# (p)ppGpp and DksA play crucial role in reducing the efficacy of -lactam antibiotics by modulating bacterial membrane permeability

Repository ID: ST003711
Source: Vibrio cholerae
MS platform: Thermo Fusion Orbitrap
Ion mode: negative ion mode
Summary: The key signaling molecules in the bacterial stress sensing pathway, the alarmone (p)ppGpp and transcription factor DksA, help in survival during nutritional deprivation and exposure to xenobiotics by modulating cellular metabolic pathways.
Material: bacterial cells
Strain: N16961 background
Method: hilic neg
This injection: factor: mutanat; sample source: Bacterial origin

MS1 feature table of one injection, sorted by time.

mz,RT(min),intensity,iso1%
169.8334,0.05,1.6e4,-
123.9019,0.08,5.1e4,-
167.8366,0.08,1.9e4,-
305.0821,0.14,1.9e4,-
161.8423,0.14,6.2e3,-
176.8433,0.14,4.4e3,-
232.9755,0.17,4.9e4,-
184.8865,0.17,7.6e3,-
470.5801,0.17,4.5e3,-
213.0557,0.20,1.7e4,-
160.8436,0.20,1.2e4,-
298.9111,0.20,4.7e3,-
220.8533,0.23,1.3e4,-
158.8466,0.23,1.2e4,-
400.8440,0.23,5.5e3,-
136.0402,0.23,4.5e3,-
416.8476,0.26,6.6e3,-
231.9786,0.26,5.8e3,-
210.9626,0.26,5.7e3,-
169.8769,0.29,6.3e3,-
352.7941,0.29,4.8e3,-
186.8835,0.29,4.7e3,-
164.0351,0.29,4.4e3,-
158.1266,0.32,6.7e3,-
208.9310,0.32,5.4e3,-
163.8394,0.32,5.3e3,-
348.8045,0.32,5.0e3,-
222.8504,0.35,9.3e3,-
218.9598,0.35,8.2e3,-
460.7610,0.35,5.5e3,-
576.5893,0.35,5.4e3,-
430.6742,0.35,5.3e3,-
207.1391,0.35,4.9e3,-
430.7687,0.38,4.5e3,-
346.8072,0.41,6.7e3,-
676.4343,0.41,5.7e3,-
580.5365,0.41,5.1e3,-
492.5885,0.41,4.7e3,-
458.7634,0.44,5.7e3,-
498.6620,0.44,5.7e3,-
398.6927,0.44,5.5e3,-
159.1025,0.44,4.9e3,-
713.4566,0.44,4.6e3,-
296.8825,0.47,4.8e3,-
838.2471,0.47,4.5e3,-
424.7290,0.49,5.8e3,-
360.8250,0.49,5.6e3,-
354.7521,0.49,5.3e3,-
502.6174,0.49,4.8e3,-
489.6616,0.49,4.8e3,-
448.6200,0.52,7.0e3,-
526.6621,0.52,4.9e3,-
692.4073,0.52,4.7e3,-
518.7189,0.52,4.7e3,-
544.7224,0.52,4.7e3,-
134.0471,0.55,2.8e4,-
482.8080,0.55,4.7e3,-
522.5520,0.58,6.5e3,-
516.6330,0.58,5.2e3,-
438.7058,0.58,4.6e3,-
232.9248,0.58,4.4e3,-
169.8770,0.61,6.9e3,-
336.7802,0.61,5.7e3,-
262.9762,0.61,4.8e3,-
85.0041,0.61,4.7e3,-
164.8393,0.64,1.3e4,-
145.0869,0.64,6.3e3,-
358.8279,0.64,5.8e3,-
420.2508,0.64,5.6e3,-
113.0606,0.64,5.1e3,-
724.4550,0.64,5.1e3,-
85.9994,0.64,5.0e3,-
426.7263,0.64,4.7e3,-
200.1737,0.67,5.4e3,-
600.4751,0.67,5.3e3,-
217.0031,0.70,4.6e4,-
212.9209,0.70,5.5e3,-
122.9257,0.70,5.3e3,-
218.9862,0.70,4.7e3,-
524.5452,0.70,4.5e3,-
258.8587,0.70,4.4e3,-
257.2399,0.73,6.1e3,-
361.7135,0.73,5.4e3,-
270.8798,0.73,5.4e3,-
348.7991,0.73,5.3e3,-
210.9627,0.73,5.2e3,-
80.9166,0.73,5.2e3,-
382.8725,0.73,5.0e3,-
370.8152,0.73,4.9e3,-
676.4047,0.73,4.9e3,-
135.9023,0.73,4.4e3,-
194.9058,0.76,8.1e3,-
507.5813,0.76,5.8e3,-
487.6642,0.76,4.7e3,-
177.9030,0.79,7.2e3,-
165.0223,0.79,4.8e3,-
970.1382,0.79,4.8e3,-
298.1013,0.82,3.9e4,-
561.2332,0.82,3.1e4,-
299.0999,0.82,2.9e4,-
117.9285,0.82,1.8e4,-
282.0701,0.82,1.5e4,-
563.2298,0.82,1.5e4,-
115.9206,0.82,1.2e4,-
283.0685,0.82,9.9e3,-
213.8798,0.82,9.3e3,-
118.9181,0.82,8.9e3,-
114.9339,0.82,8.4e3,-
486.1919,0.85,5.5e4,-
255.8223,0.85,3.4e4,-
257.8193,0.85,2.8e4,-
259.8165,0.85,1.0e4,-
281.1213,0.85,4.4e3,-
399.1171,0.88,5.5e4,-
661.4398,0.88,4.6e4,56
415.1300,0.88,4.0e4,-
349.2418,0.88,3.6e4,-
105.9603,0.88,3.3e4,-
349.1092,0.88,3.2e4,-
465.3048,0.88,3.1e4,-
489.2775,0.88,2.3e4,-
363.1251,0.91,5.8e4,-
421.2267,0.91,5.3e4,18
367.2314,0.91,4.3e4,-
659.4665,0.91,4.0e4,44
381.2467,0.91,3.3e4,-
279.1639,0.91,3.1e4,-
307.1952,0.91,2.9e4,-
341.1798,0.91,2.8e4,-
325.1109,0.91,2.7e4,-
685.4822,0.91,2.4e4,-
395.1300,0.91,2.3e4,-
657.4501,0.91,2.2e4,-
155.8656,0.91,1.7e4,-
327.1642,0.91,1.6e4,-
365.2365,0.91,1.4e4,-
395.2626,0.91,1.2e4,-
433.2152,0.91,1.1e4,-
409.2267,0.91,1.0e4,-
303.2001,0.94,5.0e4,-
309.1536,0.94,3.4e4,-
469.2843,0.94,2.9e4,-
183.0116,0.94,1.9e4,-
689.4772,0.94,1.9e4,47
653.3021,0.94,1.8e4,-
404.2193,0.94,1.4e4,-
351.2005,0.94,1.3e4,-
731.5065,0.94,9.8e3,-
687.4613,0.94,7.0e3,-
743.4878,0.97,3.8e4,-
321.1746,0.97,3.0e4,-
295.1375,0.97,1.9e4,-
733.5032,1.00,5.4e4,38
248.0802,1.00,5.3e4,25
731.4871,1.00,4.6e4,-
705.4721,1.00,4.2e4,-
817.4644,1.00,3.9e4,45
663.4244,1.00,3.3e4,-
815.4491,1.00,2.2e4,-
715.4557,1.00,2.0e4,-
819.4131,1.00,1.5e4,-
183.0047,1.00,1.2e4,-
284.1742,1.00,1.0e4,-
485.0688,1.03,5.5e4,-
337.2749,1.03,4.6e4,-
761.4976,1.03,3.6e4,-
575.4260,1.03,3.6e4,-
733.4663,1.03,3.4e4,-
327.2541,1.03,2.2e4,-
152.9957,1.03,1.9e4,-
285.2435,1.03,1.7e4,-
277.1449,1.03,1.0e4,-
171.1025,1.06,5.4e4,-
329.2698,1.06,5.1e4,-
279.2695,1.06,3.6e4,-
367.2261,1.06,2.8e4,-
187.0975,1.06,2.6e4,-
91.0219,1.06,2.4e4,-
707.4501,1.06,1.6e4,-
241.1446,1.06,1.5e4,-
257.2121,1.06,1.2e4,-
793.4196,1.06,1.1e4,-
379.2256,1.09,4.6e4,-
135.8946,1.09,4.0e4,-
337.1788,1.09,3.9e4,-
277.1662,1.09,3.7e4,-
299.2229,1.09,3.4e4,-
757.1690,1.09,3.1e4,-
295.1889,1.09,2.7e4,-
195.1390,1.09,2.3e4,-
645.4497,1.09,2.2e4,-
643.4348,1.09,2.0e4,-
617.2253,1.09,1.5e4,-
241.0567,1.12,5.7e4,-
287.2228,1.12,5.7e4,-
221.1548,1.12,5.5e4,-
267.1968,1.12,4.2e4,-
225.0081,1.12,4.0e4,-
589.2655,1.12,3.7e4,-
329.1526,1.12,3.5e4,-
565.2211,1.12,3.3e4,-
255.1959,1.12,3.2e4,-
573.2707,1.12,2.8e4,-
313.2386,1.12,2.6e4,-
227.1650,1.12,2.5e4,-
225.1498,1.12,2.3e4,-
93.0344,1.12,2.2e4,-
82.9539,1.12,2.1e4,-
132.9000,1.12,1.8e4,-
671.4659,1.12,1.5e4,-
108.9018,1.15,5.7e4,-
645.4618,1.15,5.4e4,-
192.0666,1.15,4.2e4,-
110.8988,1.15,4.0e4,-
224.0281,1.15,3.0e4,-
311.1866,1.15,2.1e4,-
88.0402,1.15,1.2e4,-
163.0400,1.17,4.5e4,-
531.2603,1.17,3.5e4,-
167.0363,1.17,3.2e4,-
169.0869,1.17,1.9e4,-
315.1451,1.17,1.2e4,-
283.1918,1.17,8.6e3,-
505.2081,1.20,5.7e4,-
135.0450,1.20,4.0e4,-
156.9634,1.20,3.7e4,-
118.9306,1.20,2.8e4,-
673.4633,1.20,2.0e4,-
182.0459,1.20,2.0e4,-
177.0920,1.20,1.5e4,-
150.0018,1.20,1.4e4,-
301.1294,1.20,9.6e3,-
112.9536,1.20,8.8e3,-
108.0215,1.20,7.2e3,-
357.1922,1.20,6.0e3,-
870.5334,1.23,5.3e4,-
317.1607,1.23,4.0e4,-
155.0713,1.23,3.1e4,-
113.0606,1.23,3.1e4,-
115.0035,1.23,2.9e4,-
842.5017,1.23,2.5e4,-
185.0819,1.23,2.2e4,-
241.1082,1.23,2.1e4,-
285.2073,1.23,1.8e4,-
99.0450,1.23,1.7e4,-
141.0920,1.23,1.2e4,-
91.0300,1.23,8.5e3,-
167.8774,1.23,7.5e3,-
244.9825,1.23,7.1e3,-
129.0919,1.26,4.6e4,-
305.1608,1.26,3.9e4,-
772.5142,1.26,3.2e4,-
177.0556,1.26,3.1e4,-
259.1553,1.26,2.1e4,-
375.2028,1.26,1.9e4,-
199.1340,1.26,1.9e4,-
257.1760,1.26,1.9e4,-
453.2270,1.26,1.7e4,-
136.0403,1.26,1.4e4,-
387.2029,1.26,1.4e4,-
227.1290,1.26,1.3e4,-
257.1396,1.26,1.2e4,-
329.1610,1.26,1.1e4,-
319.1764,1.26,1.1e4,-
201.1132,1.26,1.1e4,-
150.0559,1.26,8.8e3,-
273.1345,1.26,8.8e3,-
259.1189,1.26,8.6e3,-
127.0763,1.26,8.3e3,-
303.1451,1.26,8.2e3,-
275.1502,1.26,8.1e3,-
149.0607,1.29,4.5e4,-
700.4925,1.29,4.3e4,36
674.4773,1.29,4.1e4,34
784.4539,1.29,3.4e4,-
702.5084,1.29,3.2e4,39
744.4822,1.29,2.5e4,-
159.1025,1.29,2.4e4,-
369.1922,1.29,2.4e4,-
185.1183,1.29,2.3e4,-
173.1183,1.29,1.7e4,-
672.4598,1.29,1.4e4,-
261.1345,1.29,1.3e4,-
343.2128,1.29,8.0e3,-
123.0450,1.29,6.8e3,-
240.2082,1.32,5.7e4,-
730.5035,1.32,4.9e4,-
480.3099,1.32,4.7e4,-
357.1557,1.32,4.2e4,-
241.0733,1.32,4.1e4,-
300.2295,1.32,3.9e4,-
128.0174,1.32,3.3e4,-
364.2707,1.32,3.2e4,-
157.0869,1.32,3.2e4,-
492.3099,1.32,3.1e4,-
179.0349,1.32,2.6e4,-
145.0869,1.32,2.5e4,-
313.1294,1.32,2.2e4,-
227.0133,1.32,2.1e4,-
409.2365,1.32,2.0e4,-
411.3230,1.32,1.7e4,-
313.1195,1.32,1.7e4,-
147.0450,1.32,1.7e4,-
343.1400,1.32,1.7e4,-
342.2400,1.32,1.6e4,-
243.1603,1.32,1.5e4,-
199.0976,1.32,1.5e4,-
151.0430,1.32,9.2e3,-
171.0661,1.32,9.0e3,-
773.4577,1.32,7.2e3,-
126.0018,1.35,2.5e4,-
548.2398,1.35,1.9e4,-
550.2555,1.35,1.6e4,-
770.4380,1.35,1.5e4,-
760.4543,1.35,1.2e4,-
238.0722,1.35,1.0e4,-
74.0245,1.35,8.0e3,-
762.4254,1.38,4.8e4,43
497.3346,1.38,4.0e4,-
511.3504,1.38,4.0e4,27
224.1657,1.38,3.5e4,-
614.2736,1.38,2.9e4,59
613.2658,1.38,2.3e4,54
713.4743,1.38,2.2e4,-
627.2815,1.38,2.0e4,-
161.0818,1.38,1.9e4,-
760.4099,1.38,1.9e4,65
627.4092,1.38,1.9e4,-
172.0978,1.38,1.5e4,-
770.4953,1.38,1.2e4,-
734.3939,1.38,1.1e4,-
649.7139,1.38,1.0e4,-
158.9950,1.38,8.9e3,-
158.0821,1.38,8.2e3,-
232.9755,1.41,4.6e4,-
531.2555,1.41,4.4e4,29
514.3249,1.41,3.6e4,29
644.3397,1.41,2.0e4,-
513.6655,1.41,1.9e4,-
142.9171,1.41,1.9e4,-
514.6734,1.41,1.9e4,43
225.1609,1.41,1.8e4,-
646.3373,1.41,1.8e4,-
338.2451,1.41,1.3e4,-
243.1715,1.41,1.3e4,-
129.0192,1.41,1.1e4,-
71.0136,1.41,9.4e3,-
187.0098,1.41,9.2e3,-
236.9714,1.41,9.2e3,-
83.0500,1.41,7.3e3,-
116.0715,1.41,7.2e3,-
218.9598,1.41,7.2e3,-
157.0505,1.41,6.6e3,-
418.1713,1.44,5.7e4,17
401.2407,1.44,4.4e4,23
500.6579,1.44,3.7e4,38
201.0255,1.44,3.2e4,-
202.9874,1.44,2.8e4,-
234.9759,1.44,2.5e4,-
499.6499,1.44,2.3e4,-
140.9192,1.44,1.6e4,-
119.0168,1.44,1.5e4,-
307.0852,1.44,1.4e4,-
95.0249,1.44,1.2e4,-
227.0050,1.44,8.8e3,-
130.0872,1.44,8.3e3,-
114.0195,1.44,7.8e3,-
164.0716,1.44,7.1e3,-
254.9680,1.44,6.7e3,-
104.9537,1.44,5.0e3,-
132.9463,1.47,5.5e4,-
296.0824,1.47,4.1e4,17
342.0880,1.47,3.8e4,-
143.9155,1.47,3.0e4,-
134.9433,1.47,1.8e4,-
231.9504,1.47,1.4e4,-
378.0065,1.47,1.1e4,-
522.6707,1.47,1.1e4,-
290.8404,1.47,1.1e4,-
314.7311,1.47,9.4e3,-
160.9113,1.47,8.2e3,-
314.8850,1.47,8.2e3,-
192.9586,1.47,7.6e3,-
312.7338,1.47,7.4e3,-
376.0086,1.47,6.5e3,-
87.0086,1.50,4.5e4,-
99.0086,1.50,3.8e4,-
137.0243,1.50,3.7e4,-
131.0348,1.50,2.8e4,-
133.0505,1.50,2.2e4,-
116.9723,1.50,2.2e4,-
118.9181,1.50,1.9e4,-
120.9276,1.50,1.9e4,-
179.0381,1.50,1.7e4,-
102.9566,1.50,1.7e4,-
91.0035,1.50,1.6e4,-
229.9889,1.50,1.3e4,-
112.9878,1.50,1.1e4,-
292.8378,1.50,1.0e4,-
118.9693,1.50,9.7e3,-
